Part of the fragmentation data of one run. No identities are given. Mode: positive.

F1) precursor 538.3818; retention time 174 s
184.0726 10
283.2669 5
294.3161 22
312.3320 11
335.1230 5
392.2876 4
448.3207 15
449.3801 3
466.3312 100
466.4122 5
473.2645 40
473.3346 7
520.3820 4
538.3897 43

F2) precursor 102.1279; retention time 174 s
58.0678 3
60.0472 100
60.0824 35
102.1293 77

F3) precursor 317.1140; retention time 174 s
59.0628 6
59.0704 19
292.9864 28
300.2520 100

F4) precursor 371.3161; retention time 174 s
57.0801 4
59.0632 100
88.1187 3
129.0594 14
274.9777 18
292.9852 7
300.2593 5
312.2997 15
312.3142 7
317.1156 65
317.1732 10
317.1911 11
317.2121 2
354.3478 5

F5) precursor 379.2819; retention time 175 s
59.0634 4
250.0860 11
250.9640 3
250.9774 3
274.9682 14
312.3018 26
317.1068 36
317.1220 38
317.1794 4
371.1717 8
371.2027 13
371.3273 10
371.3776 42
379.2801 100

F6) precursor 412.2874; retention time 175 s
59.0628 10
87.0462 11
175.1343 10
250.0855 10
312.2955 13
312.3146 8
317.1176 33
354.3372 10
371.2164 11
371.3736 13
379.2362 13
379.2860 100
395.2653 22
412.2911 26

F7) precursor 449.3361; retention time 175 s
59.0625 52
301.1388 9
317.1205 15
371.2162 9
371.3722 12
379.2532 9
379.2814 33
395.2524 8
395.2807 8
412.2841 8
412.3257 11
413.2682 100
413.3228 28
449.3391 21

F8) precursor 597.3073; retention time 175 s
59.0631 35
283.1753 6
317.1236 4
379.2751 6
379.2946 3
395.2608 4
412.3063 5
413.2694 19
413.3066 6
449.3376 4
468.3139 4
468.3387 5
468.3755 5
597.3035 100

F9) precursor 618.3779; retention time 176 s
88.1135 56
379.2730 6
413.2638 12
413.3178 4
449.3377 6
455.1337 7
468.3423 4
468.4030 5
595.3995 3
597.3090 100
597.4353 6
612.3551 10
612.5308 4
618.3799 48

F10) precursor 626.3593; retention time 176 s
88.1127 34
379.2946 7
413.2762 9
449.3303 5
451.3621 4
468.3682 4
531.2797 4
597.3101 100
612.3646 8
612.5254 3
618.3304 4
618.3745 64
618.4883 5
626.3607 76

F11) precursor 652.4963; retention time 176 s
309.2821 19
379.2807 6
413.2665 8
468.3377 4
531.2731 5
597.3069 79
597.3517 5
597.4477 5
612.3496 4
612.5657 5
618.3774 60
626.3633 100
626.4654 7
652.4921 34

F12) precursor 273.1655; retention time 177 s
59.0631 19
119.0850 9
123.1154 9
128.9524 9
203.1762 6
256.2591 23
273.1653 100

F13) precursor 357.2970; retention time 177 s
59.0627 19
123.0802 7
149.1344 8
273.1649 100
273.2258 7

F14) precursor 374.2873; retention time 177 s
247.2413 12
273.1641 33
273.1756 51
279.0927 22
339.2474 25
357.1316 17
357.2014 31
357.2821 16
357.2992 14
357.3214 16
357.3546 21
366.1987 16
366.2657 100
366.3571 23

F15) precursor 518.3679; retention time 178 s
149.0229 100
159.0643 49
167.0331 12
265.2566 7
279.1551 11
339.2774 5
366.2645 9
381.3015 25
391.2742 12
391.2917 15
441.3141 13
478.3878 6
478.4156 5
518.3709 22

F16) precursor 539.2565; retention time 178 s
149.0237 77
159.0675 100
167.0345 15
265.2517 12
279.1545 10
366.2622 16
381.2982 86
391.2854 57
441.3152 12
518.2664 12
518.3360 13
518.3730 50
518.4134 10
539.2563 27

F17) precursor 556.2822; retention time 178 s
119.0851 5
133.0645 4
159.0792 6
263.1289 10
307.1194 4
373.1022 4
381.2099 4
381.2985 5
397.2009 8
411.1785 6
531.2728 100
539.2557 18
548.3062 6
548.4489 4

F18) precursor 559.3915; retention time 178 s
59.0628 8
159.0817 8
269.1052 5
357.0688 7
371.2249 6
373.0945 8
381.3046 7
397.1982 11
411.1800 6
531.2746 100
539.2581 41
556.2650 15
556.2928 5
556.4364 33

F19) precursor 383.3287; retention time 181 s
149.0251 7
205.0902 3
225.1485 5
265.2513 3
283.2635 5
284.2941 12
300.1956 3
301.1422 100
313.1349 3
313.2733 2
337.2167 8
337.2775 5
383.3304 40

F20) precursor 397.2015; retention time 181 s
119.0858 17
149.0225 3
225.1468 5
265.2456 4
283.2637 7
284.2887 5
301.1413 100
337.2215 5
337.2609 6
365.3191 3
383.1949 4
383.2464 3
383.3316 74
397.2026 8

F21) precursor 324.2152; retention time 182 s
57.0822 6
59.0607 4
87.0435 4
113.0564 5
115.0720 5
117.0881 5
149.0235 100
173.1185 8
191.0657 6
265.1985 3
265.2480 19
289.2031 10
305.1236 5
305.2491 37

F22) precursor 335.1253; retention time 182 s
149.0218 91
181.0435 14
241.1103 8
265.1100 4
265.1669 6
265.2435 19
289.2043 24
289.2559 9
305.1322 7
305.1630 9
305.2425 100
324.2030 24
324.2440 14
335.1223 88

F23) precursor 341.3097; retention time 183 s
59.0633 100
149.0255 54
265.2709 22
305.2381 23
305.2535 32
307.2146 8
324.1834 14
324.2071 17
324.2370 17
324.2629 9
335.1237 87
335.2083 19
335.2546 19
341.3118 18

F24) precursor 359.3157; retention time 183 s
85.0662 14
149.0228 19
222.9679 13
305.2447 27
335.1270 100
335.2243 9
335.2531 8
335.2704 8
341.0909 46
341.2242 14
341.2746 9
341.3002 32
341.3196 19
342.1102 11

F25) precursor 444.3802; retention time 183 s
59.0625 100
135.0811 27
275.2594 43
335.1282 18
341.3111 25
359.2057 31
359.3737 29
367.2839 21
384.3369 65
414.2664 57
414.3257 24
415.2130 50
432.2792 19
444.3818 29

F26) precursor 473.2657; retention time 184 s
59.0629 100
275.2583 40
328.2277 31
347.2894 20
359.1961 24
359.3696 26
367.2724 25
384.2575 30
384.3352 36
414.2696 77
415.2032 38
432.2888 37
444.3750 69
473.2668 75

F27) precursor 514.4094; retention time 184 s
275.2665 20
305.2545 20
328.2278 22
335.1278 17
335.2627 19
346.2302 21
367.2637 17
384.3307 34
414.2805 30
415.2206 31
444.3891 52
473.2601 100
473.3526 16
514.4109 48

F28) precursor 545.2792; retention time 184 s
119.0867 17
171.0272 21
275.2609 20
414.2666 23
414.2937 37
435.1468 22
435.1689 19
444.2490 16
444.3725 26
473.2663 100
473.4073 27
514.2574 18
514.4204 24
545.2819 25

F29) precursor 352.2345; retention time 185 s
74.0979 19
235.2437 4
253.2528 25
271.2583 8
271.2761 3
285.1666 3
327.2889 100
328.0835 11
345.1375 3
345.1827 10
345.2200 3
345.2669 4
345.3026 22
352.2336 6

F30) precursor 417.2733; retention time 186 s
276.2603 2
301.1433 4
327.2928 7
345.3021 5
367.2811 100
399.3313 2
402.3560 11
413.2667 55
413.3249 4
417.2732 18

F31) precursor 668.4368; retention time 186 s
161.1313 25
327.2307 8
327.2900 13
367.2820 100
399.3223 8
413.2640 72
413.3132 9
417.2754 68
417.3305 15
426.3256 14
556.3268 16
573.3201 67
573.4158 43
573.4695 8

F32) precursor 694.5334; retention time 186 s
327.2257 7
350.3086 23
367.2805 42
402.3601 7
413.2674 32
417.2699 15
573.3187 23
573.4273 19
573.4725 6
579.5334 100
668.4017 7
668.4390 16
668.5213 96
694.5288 28

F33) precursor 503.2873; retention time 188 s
327.2217 15
341.2416 24
345.2327 7
351.3079 100
367.2818 49
383.2435 14
412.4585 11
415.2130 9
415.2709 12
415.3114 8
422.3257 10
443.2701 52
449.2754 7
449.3400 39

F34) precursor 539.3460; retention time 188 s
327.2200 51
341.2389 33
345.2307 17
351.3081 80
359.2463 12
367.2816 38
383.2421 18
405.3585 14
422.3311 13
443.2697 73
449.2886 14
449.3485 13
503.3721 17
539.3488 100

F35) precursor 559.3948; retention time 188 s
59.0637 8
327.2214 18
341.2393 16
345.2299 10
351.3076 41
367.2820 13
443.2676 27
449.3322 13
503.2890 7
503.3683 7
539.2756 21
539.3002 5
539.3471 100
559.3937 8

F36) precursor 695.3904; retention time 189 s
59.0624 3
203.1428 3
219.1744 100
350.3049 2
351.3086 87
580.3757 7
580.5397 10
597.4011 64

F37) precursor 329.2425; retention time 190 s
149.0233 13
300.1991 2
301.1432 100
302.1439 28
302.3069 13
329.2435 30

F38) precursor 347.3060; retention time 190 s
59.0627 2
149.0240 7
279.1660 3
301.1413 100
302.1445 34
302.3076 12
312.2937 3
327.2948 3
329.0015 3
329.1609 5
329.1952 7
329.2433 48
329.2998 12
347.3038 6

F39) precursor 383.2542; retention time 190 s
255.2639 1
301.1425 48
302.1454 17
302.3084 5
323.2232 9
329.1561 3
329.1991 5
329.2436 22
329.2981 8
341.2379 48
347.2592 3
347.2916 3
359.2482 14
383.2565 100

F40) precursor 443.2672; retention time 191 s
149.0232 100
167.0347 13
279.1602 8
301.1432 8
309.2102 9
323.2236 13
327.2202 32
341.2366 60
345.2311 11
359.2489 17
383.2535 50
383.3258 12
391.2852 33
443.2652 50

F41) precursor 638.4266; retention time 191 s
59.0627 8
602.3569 54
618.3326 100
638.4258 18

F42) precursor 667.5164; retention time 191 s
309.2081 6
323.2243 3
327.2210 12
341.2362 13
345.2302 4
359.2471 3
383.2467 5
401.2666 1
602.3547 28
607.4990 13
618.3302 51
638.4246 14
667.5179 100

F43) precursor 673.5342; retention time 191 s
327.2215 19
329.2426 83
341.2356 14
345.2315 6
359.2491 3
367.2828 15
383.2457 4
389.2627 4
602.3524 17
607.4974 10
618.3300 26
638.4316 8
667.5191 100
673.5357 53

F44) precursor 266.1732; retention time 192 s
57.0406 2
131.0835 2
133.0999 2
149.0230 100
195.0493 2
203.1422 14
219.1138 2
219.1748 35

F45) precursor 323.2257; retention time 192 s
56.9682 7
149.0236 100
161.1288 5
175.1492 4
177.0429 8
203.1409 20
209.0824 9
219.1741 68
224.1416 5
249.1763 7
266.1466 5
266.1727 56
266.2169 5
323.2245 86

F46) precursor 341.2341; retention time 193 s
149.0235 3
219.1753 7
233.0392 2
253.2550 3
266.1607 2
266.1747 4
271.2691 2
323.1902 4
323.2276 15
327.0836 9
327.1413 4
327.1786 2
327.2898 92
341.2357 100

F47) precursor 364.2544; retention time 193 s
151.0972 2
253.2508 3
255.2567 3
266.1685 3
323.2280 12
327.0786 5
327.2899 51
329.2928 20
341.0935 6
341.2352 100
347.3058 18
355.2552 2
359.2484 28

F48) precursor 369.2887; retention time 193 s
255.2552 2
266.1673 3
323.1501 3
323.2240 6
327.0774 3
327.2894 28
329.2946 15
341.1006 3
341.2369 63
347.3098 11
359.2452 18
364.2546 3
364.3243 4
369.2871 100

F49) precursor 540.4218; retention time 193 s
165.0901 9
191.1063 19
211.0992 4
235.0987 6
253.1078 16
271.1183 10
327.2894 14
329.2986 10
341.2377 31
347.3105 7
359.2461 12
369.2879 100
523.3991 29
540.4222 38

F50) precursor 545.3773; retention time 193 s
165.0916 5
191.1073 10
211.0967 3
235.0983 3
253.1077 7
271.1167 9
329.2974 4
341.2353 11
359.2469 3
369.2872 34
523.4002 14
540.3445 2
540.4250 20
545.3815 100

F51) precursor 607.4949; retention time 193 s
191.1044 2
271.1197 4
301.1440 6
323.2266 3
329.2399 4
341.2357 16
359.2457 4
369.2880 13
523.4015 8
540.4312 8
545.3825 100
607.4958 13

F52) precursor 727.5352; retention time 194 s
301.1401 8
327.2205 7
341.2364 28
359.2472 8
369.2855 9
383.2509 8
443.2647 21
540.4291 7
545.3798 82
607.3492 10
607.3919 14
607.4964 39
667.5202 100
727.5412 13

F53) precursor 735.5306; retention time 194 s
327.2219 13
341.2367 21
345.2324 6
359.2461 6
369.2909 4
383.2512 7
443.2692 21
545.3788 42
607.3563 5
607.4028 5
607.4962 25
667.5182 100
727.5312 9
735.5353 31

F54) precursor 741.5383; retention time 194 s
327.2217 7
341.2378 14
345.2299 3
359.2461 4
383.2551 5
443.2685 17
545.3792 31
607.3527 4
607.3929 5
607.5009 18
667.5215 100
727.5307 7
735.5360 40
741.5413 44

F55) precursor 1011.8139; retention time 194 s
327.2223 7
341.2341 9
383.2451 5
443.2681 10
545.3817 23
607.3794 4
607.4998 18
667.5116 100
727.4442 4
727.5370 6
735.4385 4
735.5353 44
741.5446 89
1011.8035 20

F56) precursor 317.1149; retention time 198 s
59.0646 3
149.0228 78
191.0668 2
199.1802 2
205.0816 11
224.1393 2
284.1759 3
284.2944 100
313.1447 7
313.1679 7
313.2063 3
313.2598 6

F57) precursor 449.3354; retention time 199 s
59.0631 74
301.1416 6
366.2662 2
413.2669 100
444.3786 5
449.3386 25

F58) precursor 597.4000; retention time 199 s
219.1735 62
301.1453 6
413.2646 100
444.3683 5
449.3360 38
580.3688 4
597.4046 20

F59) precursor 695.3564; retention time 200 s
59.0630 13
353.1862 3
580.5334 4
581.2715 10
637.3218 100
654.3441 14
659.3094 74

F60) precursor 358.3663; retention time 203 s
117.0205 3
123.1177 3
274.9797 3
291.2659 7
292.9832 6
309.1778 8
309.2256 3
309.2860 5
327.2900 10
340.3489 3
341.0982 27
341.2674 4
341.3018 14
358.3696 100

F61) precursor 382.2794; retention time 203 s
274.9679 4
291.2683 4
292.9865 7
309.2800 4
323.3336 4
327.2924 11
333.2827 11
341.0928 24
341.2781 6
341.3097 15
358.2884 3
358.3687 100
365.3073 9
382.2813 15

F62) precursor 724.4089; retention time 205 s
88.1133 8
385.3335 3
581.2883 3
637.3151 46
659.2900 100
677.2948 4
700.4351 2

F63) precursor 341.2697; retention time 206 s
99.0067 4
117.0181 8
149.0237 100
150.0271 28
151.0287 34
205.0874 3
206.0887 2
207.0932 6
229.1473 2
279.1632 3
281.1632 4

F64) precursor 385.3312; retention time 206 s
59.0637 9
149.0236 100
150.0282 31
151.0285 47
206.0893 6
207.0907 12
209.0829 5
229.1483 7
279.0917 4
281.1736 9
341.0968 24
341.2707 11
368.3495 7
385.3352 62

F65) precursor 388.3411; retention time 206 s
57.0715 9
111.0452 13
129.0546 77
147.0644 54
149.0227 49
150.0243 15
151.0274 16
207.0894 16
241.1838 20
259.1880 29
341.0997 13
371.3159 100
385.2210 10
385.3337 69

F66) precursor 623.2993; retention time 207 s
59.0633 17
165.0900 10
191.1069 20
235.0966 9
253.1040 16
271.1163 17
391.2823 16
425.3237 100
478.3854 46
492.4067 13
523.3823 10
523.4055 23
540.4244 36
623.2937 36

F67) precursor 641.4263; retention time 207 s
191.1049 25
219.1743 28
271.1119 10
279.1612 12
301.1441 10
391.2819 29
425.3262 100
478.3916 50
492.3983 12
523.3910 17
523.4152 16
540.4290 50
623.3018 86
641.4189 10

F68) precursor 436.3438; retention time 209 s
149.0226 11
199.0761 4
279.0990 3
299.1536 3
301.1411 100
327.0746 9
366.2262 3
366.2642 18
391.2854 6
399.2518 10
399.2863 3
399.3169 9
419.3723 4
436.3432 15

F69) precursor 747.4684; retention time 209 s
301.1423 34
413.2662 100
506.1933 3
549.3588 6
562.2550 2
566.3818 3
618.3193 7
691.4221 23

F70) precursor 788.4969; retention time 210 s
301.1411 30
413.2671 100
506.1842 10
549.3570 9
562.2590 10
566.3831 6
618.3132 20
674.3840 10
691.4196 29
730.4252 4
747.4652 11
747.5114 5
747.5515 10
788.4943 29

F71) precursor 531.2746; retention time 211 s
119.0860 50
133.0651 15
235.1465 2
243.0996 2
263.1261 3
301.1393 4
397.2014 6
413.2642 100
468.3152 2
497.2801 4
497.3126 3
497.3656 3
497.3979 3
531.2766 47

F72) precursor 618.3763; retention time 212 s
88.1133 9
119.0866 5
133.0629 9
235.1497 5
263.1309 5
301.1349 4
335.1245 5
397.1997 8
411.1744 11
413.2674 84
497.2702 5
531.2742 100
531.3968 5
618.3687 29

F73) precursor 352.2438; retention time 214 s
74.0978 33
135.1125 3
149.0210 2
163.1492 3
237.1132 4
275.2728 10
293.1891 18
293.2849 14
310.1815 4
310.2171 5
310.3109 100
335.2009 4
335.2930 3
352.2387 4

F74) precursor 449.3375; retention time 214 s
59.0632 100
310.3112 5
429.2400 23
429.3220 2
449.3366 64

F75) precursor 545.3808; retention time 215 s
310.3136 2
429.2433 14
449.3355 100
545.3817 33

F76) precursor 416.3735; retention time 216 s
174.1485 5
175.0157 3
239.2388 9
283.2616 2
301.1439 11
365.3388 28
381.3314 3
383.3439 100
399.3474 7
401.1944 3
401.2199 3
401.2661 2
401.3474 14
416.3723 18

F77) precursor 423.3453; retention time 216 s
174.1492 2
175.0114 1
239.2354 5
301.1375 5
365.3418 10
383.3443 36
399.3433 6
401.2042 2
401.2253 1
401.3617 2
416.2234 2
416.2755 4
416.3758 13
423.3439 100

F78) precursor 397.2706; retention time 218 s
298.3115 100
341.3046 7
342.0995 4
356.3203 3
359.2115 10
359.3728 9
365.1235 3
365.1372 3
365.1476 2
365.2245 2
365.2621 7
365.3211 14
365.3420 9
397.2728 5

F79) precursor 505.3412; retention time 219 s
59.0630 55
211.0751 30
298.3103 100
305.1145 12
341.3016 6
361.1804 46
365.3285 30
397.2743 16
417.2440 20
417.3408 7
434.2753 8
434.3669 9
434.3969 6
505.3407 87

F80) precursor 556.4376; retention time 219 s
133.0862 10
211.0747 18
251.0954 11
269.1012 8
298.3090 44
305.1202 10
361.1802 20
365.3300 10
417.2445 8
434.3685 8
505.3402 100
505.4114 12
521.3812 13
556.4374 65

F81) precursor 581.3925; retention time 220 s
59.0633 28
251.0926 17
269.1034 23
298.3097 37
302.1465 17
303.1457 13
361.1841 25
371.2272 27
505.3403 100
539.3971 11
556.3571 14
556.4147 48
556.4438 95
581.4009 31

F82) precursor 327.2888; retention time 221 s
57.0728 3
71.0903 5
98.9824 9
123.1201 3
152.0614 4
174.9984 7
183.1049 3
233.0417 7
239.2312 3
256.2631 21
277.1828 4
309.2784 16
312.1733 3
312.3251 100

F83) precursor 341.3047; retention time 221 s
152.0630 8
161.0988 6
174.9916 10
221.1149 6
251.0423 5
256.2650 16
295.2035 6
309.2914 11
310.3068 6
312.3265 100
327.0744 33
327.1753 18
327.2577 5
327.2847 29

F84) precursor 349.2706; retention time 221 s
149.0233 4
152.0578 7
228.0929 8
251.0464 6
256.2613 10
309.2735 6
310.2392 7
312.3255 69
312.3552 8
327.0739 15
327.2837 9
341.0977 24
341.3041 19
349.2693 100

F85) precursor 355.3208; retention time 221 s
149.0267 6
250.9972 6
309.2887 13
310.2294 12
312.3249 52
327.0720 7
327.0858 11
341.0910 25
341.1125 7
341.2884 7
341.3088 8
349.2714 100
349.3041 10
349.3463 6

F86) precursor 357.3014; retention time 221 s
59.0640 10
256.2614 5
312.3274 55
326.9956 4
327.0834 25
327.2738 5
341.0994 15
341.3148 10
349.1882 8
349.2755 100
349.3220 11
355.2234 14
355.2668 5
355.3048 21

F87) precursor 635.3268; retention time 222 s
181.0267 7
219.1735 8
312.3259 8
327.1656 4
349.2723 13
381.2993 77
447.2922 25
464.3109 13
464.3712 9
467.1387 11
523.2016 16
579.2560 18
579.2858 7
635.3207 100

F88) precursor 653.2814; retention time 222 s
219.1728 6
349.2738 6
381.2974 31
447.2911 11
467.1415 9
523.2061 16
541.1610 8
579.2658 21
580.2697 7
597.2200 20
635.3240 84
635.4209 4
636.3282 40
653.2797 100

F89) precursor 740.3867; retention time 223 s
88.1130 3
541.1534 11
597.2175 30
635.3287 6
636.3309 6
653.2845 100
670.3079 15
740.3918 19

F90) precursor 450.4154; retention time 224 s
59.0629 45
60.0645 6
60.0840 3
149.0242 3
151.0956 4
301.1433 5
347.3150 7
391.2813 3
395.3826 4
413.2675 100
433.3893 4
435.3377 2
436.3457 3

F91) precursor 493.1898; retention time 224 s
102.1291 5
151.0951 3
301.1438 5
347.3108 18
395.3831 4
413.2666 100
433.3927 5
435.3448 2
436.2914 2
436.3443 5
450.3408 30
450.4030 4

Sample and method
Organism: Mus musculus
Material: retinal tissue
Genotype: Abca1/Abcg1 double knockout, cone specific
Time: 1 year old
Project: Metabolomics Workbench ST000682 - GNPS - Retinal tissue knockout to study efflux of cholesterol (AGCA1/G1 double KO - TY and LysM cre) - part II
